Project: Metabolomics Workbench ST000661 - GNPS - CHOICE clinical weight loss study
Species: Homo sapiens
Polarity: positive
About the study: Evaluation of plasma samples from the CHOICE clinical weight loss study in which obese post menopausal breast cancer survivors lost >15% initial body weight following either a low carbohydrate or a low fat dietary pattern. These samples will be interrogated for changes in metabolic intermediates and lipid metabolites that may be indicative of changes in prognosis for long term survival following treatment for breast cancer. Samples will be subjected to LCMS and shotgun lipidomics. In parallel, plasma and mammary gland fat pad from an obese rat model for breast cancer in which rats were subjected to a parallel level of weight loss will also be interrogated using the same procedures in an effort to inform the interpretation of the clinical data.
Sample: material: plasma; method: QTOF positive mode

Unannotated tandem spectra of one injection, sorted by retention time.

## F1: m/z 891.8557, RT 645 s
strong (>30%): 578.521 591.531 592.537 604.535 618.553
medium (5-30%): 577.519 589.515 590.522 593.548 594.552 603.532 606.558 617.551 874.799

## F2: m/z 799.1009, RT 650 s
strong (>30%): 217.017 411.046
medium (5-30%): 587.045 605.076 799.110

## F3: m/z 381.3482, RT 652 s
strong (>30%): 381.352
medium (5-30%): 119.087 147.119 161.132 187.145 219.881 255.211 297.257 303.976 321.001 339.218 363.990
weak (<5%): 79.058 109.103 111.118 123.121 135.116 145.103 149.131 157.099 174.847 175.144 195.037 201.163 203.181 215.179 311.272 321.210

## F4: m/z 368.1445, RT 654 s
strong (>30%): 119.085 135.119 147.119 161.135 163.861 193.200 201.161 203.186 215.184 243.204 247.247 259.240 266.992 273.257 307.982
medium (5-30%): 133.103 149.136 161.125 175.148

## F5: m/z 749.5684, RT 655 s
strong (>30%): 321.209 369.350 749.570
medium (5-30%): 161.136 257.218 287.265 381.228 673.612
weak (<5%): 147.114 243.204 339.220 673.590

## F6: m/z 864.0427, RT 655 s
strong (>30%): 563.538 564.541 589.555 590.555
medium (5-30%): 577.524 578.522 604.536 846.803
weak (<5%): 566.557 592.575

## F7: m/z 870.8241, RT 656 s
strong (>30%): 573.492 580.538 581.539 582.545 583.544
medium (5-30%): 511.437 564.549 566.567 579.534 599.507 812.624 868.003 868.082

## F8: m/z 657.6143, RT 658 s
strong (>30%): 657.605
medium (5-30%): 289.269 369.349
weak (<5%): 111.115 121.102 147.117 179.176 243.212 282.016 310.048 369.369 370.374 640.424

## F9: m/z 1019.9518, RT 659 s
strong (>30%): 369.351 1019.948
weak (<5%): 147.118 257.224 577.510 619.590 645.567 673.610 720.597 737.690 937.809 1002.838

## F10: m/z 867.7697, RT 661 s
strong (>30%): 867.782
medium (5-30%): 579.535 580.539
weak (<5%): 217.018 782.575 865.040

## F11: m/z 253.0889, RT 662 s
strong (>30%): 59.064 116.969 195.036
medium (5-30%): 134.979 253.090
weak (<5%): 152.990

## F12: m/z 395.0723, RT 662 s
strong (>30%): 201.042 395.073
medium (5-30%): 116.967 140.989
weak (<5%): 98.942 219.050 335.044

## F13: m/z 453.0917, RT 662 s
strong (>30%): 217.016 259.065 453.092

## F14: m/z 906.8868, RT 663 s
strong (>30%): 605.549 607.564
medium (5-30%): 577.516 633.578
weak (<5%): 549.492 579.533 635.594

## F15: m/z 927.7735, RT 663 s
strong (>30%): 927.780
medium (5-30%): 605.544 607.567
weak (<5%): 577.518 633.574 661.613

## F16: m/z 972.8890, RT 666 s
strong (>30%): 972.888
medium (5-30%): 601.511 603.530 673.610 675.627
weak (<5%): 575.504 602.516 651.538 671.592 672.597 699.621 955.872 969.779

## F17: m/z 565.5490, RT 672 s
strong (>30%): 371.053 565.555
medium (5-30%): 195.034 329.005 371.246
weak (<5%): 57.073 85.102 116.966 195.047 268.953 310.314 329.019

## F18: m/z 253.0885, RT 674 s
strong (>30%): 59.065 116.969 195.036
medium (5-30%): 134.978 253.089

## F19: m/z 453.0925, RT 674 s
strong (>30%): 259.063
medium (5-30%): 217.017 453.094

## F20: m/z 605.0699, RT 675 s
strong (>30%): 217.018 411.045
medium (5-30%): 605.062

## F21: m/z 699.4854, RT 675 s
strong (>30%): 699.491
medium (5-30%): 579.534 601.513
weak (<5%): 429.231

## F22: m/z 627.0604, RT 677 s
strong (>30%): 239.001 433.027 609.042
medium (5-30%): 393.025 393.042 450.988
weak (<5%): 217.019 353.039

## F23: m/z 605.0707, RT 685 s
strong (>30%): 217.018 411.047
medium (5-30%): 587.050

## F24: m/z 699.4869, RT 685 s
strong (>30%): 699.490
medium (5-30%): 579.535 601.514
weak (<5%): 120.968 579.572

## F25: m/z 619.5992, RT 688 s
strong (>30%): 619.602
weak (<5%): 71.088 85.102 195.034 578.480 617.665

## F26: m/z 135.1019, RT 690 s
strong (>30%): 73.068 135.103
medium (5-30%): 89.062 117.094
weak (<5%): 98.977

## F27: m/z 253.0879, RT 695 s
strong (>30%): 59.064 116.969 195.036
medium (5-30%): 134.979 253.089
weak (<5%): 114.953 152.989

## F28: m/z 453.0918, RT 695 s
strong (>30%): 217.020 259.064
medium (5-30%): 453.093

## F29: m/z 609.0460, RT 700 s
strong (>30%): 393.035
medium (5-30%): 217.017 609.045

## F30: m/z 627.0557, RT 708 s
strong (>30%): 239.000 393.035 433.027 609.046
medium (5-30%): 217.018 450.977 540.884 627.053
weak (<5%): 348.876

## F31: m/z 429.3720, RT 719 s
strong (>30%): 429.372
medium (5-30%): 165.091 193.019 195.036 235.067 371.053
weak (<5%): 116.968 128.967 137.097 149.096 156.999 163.112 175.113 177.091 191.106 193.055 205.122 215.150 217.015 219.139 235.091 237.083 247.164 295.198 329.012 341.014 401.342 411.357

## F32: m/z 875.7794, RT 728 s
strong (>30%): 875.786
medium (5-30%): 575.502 576.507 577.516 578.520 601.517 602.522 815.663 857.707
weak (<5%): 295.069 296.982 547.345 603.534 604.539 799.629 815.629 827.664 858.772

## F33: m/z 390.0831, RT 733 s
strong (>30%): 116.969 195.035 196.039 372.058
medium (5-30%): 117.972 134.979

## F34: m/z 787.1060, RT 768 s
strong (>30%): 377.062 393.036 593.071 787.101
medium (5-30%): 704.997 769.032
weak (<5%): 217.018 593.018 743.023

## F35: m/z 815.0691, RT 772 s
strong (>30%): 427.010 603.027 621.038 797.055 815.064
weak (<5%): 324.906 445.021

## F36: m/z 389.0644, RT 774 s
strong (>30%): 116.969 195.036
medium (5-30%): 134.979 371.054 389.064

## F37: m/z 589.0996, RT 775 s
strong (>30%): 201.044 395.071
medium (5-30%): 589.099

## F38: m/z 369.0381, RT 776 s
strong (>30%): 326.987 369.038
medium (5-30%): 116.968 130.987 195.038 224.885 266.928
weak (<5%): 128.970 132.958 134.982 156.999

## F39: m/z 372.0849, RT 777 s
strong (>30%): 116.969 195.033 196.038 312.004 329.017 330.013
medium (5-30%): 117.972 134.986 195.062 268.948 296.004 330.034 330.948

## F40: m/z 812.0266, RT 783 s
strong (>30%): 618.004 812.029
medium (5-30%): 441.987 515.898

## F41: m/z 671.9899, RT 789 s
strong (>30%): 441.987 618.002 636.014 671.989
medium (5-30%): 339.882 477.963
weak (<5%): 195.036

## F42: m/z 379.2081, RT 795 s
strong (>30%): 149.024 195.036 214.954 319.002 379.207
medium (5-30%): 57.076 71.087 101.062 116.973 149.040 196.943 212.976 214.982 216.941 216.962 256.959 256.984 257.004 258.942 261.144 276.989 301.977 318.982 319.079 337.949 361.012
weak (<5%): 116.969 127.087

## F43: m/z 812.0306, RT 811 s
strong (>30%): 618.004 812.032
medium (5-30%): 441.984
weak (<5%): 575.947
